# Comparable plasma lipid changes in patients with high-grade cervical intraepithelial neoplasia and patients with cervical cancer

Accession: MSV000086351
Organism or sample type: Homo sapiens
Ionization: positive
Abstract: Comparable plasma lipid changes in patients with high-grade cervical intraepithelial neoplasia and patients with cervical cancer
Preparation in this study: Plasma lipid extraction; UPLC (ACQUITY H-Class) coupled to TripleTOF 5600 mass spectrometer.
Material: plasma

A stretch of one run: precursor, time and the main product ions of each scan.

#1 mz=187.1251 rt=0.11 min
**+++ [over 30%]** 187.124
**++ [5 to 30%]** 83.089, 88.018, 88.030, 127.086, 145.090, 145.098, 145.923, 169.968
**+ [up to 5%]** 59.064

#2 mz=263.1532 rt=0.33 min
**+++ [over 30%]** 104.995, 104.999, 141.130, 202.968, 244.964, 245.227, 263.151

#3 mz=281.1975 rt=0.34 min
**+++ [over 30%]** 149.020, 150.022, 150.025, 151.024, 206.087, 207.083, 207.095, 281.198

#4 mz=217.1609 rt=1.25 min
**+++ [over 30%]** 158.006, 158.012
**++ [5 to 30%]** 98.971, 98.974, 98.994, 158.020

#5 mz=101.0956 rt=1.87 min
**+++ [over 30%]** 58.033, 59.062, 59.072, 59.079, 60.047, 60.058, 60.065

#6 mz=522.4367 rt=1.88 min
**+++ [over 30%]** 522.437, 522.444
**++ [5 to 30%]** 145.118, 145.122, 217.179, 433.351, 505.382, 505.407, 505.430

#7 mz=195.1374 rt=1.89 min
**+++ [over 30%]** 133.085, 195.134
**++ [5 to 30%]** 89.060, 133.075, 134.994, 135.117, 150.925

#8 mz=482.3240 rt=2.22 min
**+++ [over 30%]** 482.319, 482.325
**++ [5 to 30%]** 184.069, 465.364, 465.379, 465.385, 465.461

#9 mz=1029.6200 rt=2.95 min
**+++ [over 30%]** 496.324, 496.333, 496.339, 496.346, 1029.609, 1029.623, 1029.632
**++ [5 to 30%]** 478.318

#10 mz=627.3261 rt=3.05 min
**+++ [over 30%]** 523.362, 545.348, 627.322, 627.329
**++ [5 to 30%]** 523.343, 523.349, 545.329, 567.315

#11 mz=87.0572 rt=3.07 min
**+++ [over 30%]** 87.056, 87.061
**++ [5 to 30%]** 59.052, 59.058
**+ [up to 5%]** 69.032, 70.033, 70.037

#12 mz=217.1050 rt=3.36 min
**+++ [over 30%]** 158.012, 217.102
**++ [5 to 30%]** 98.976, 155.067, 158.005
**+ [up to 5%]** 59.066
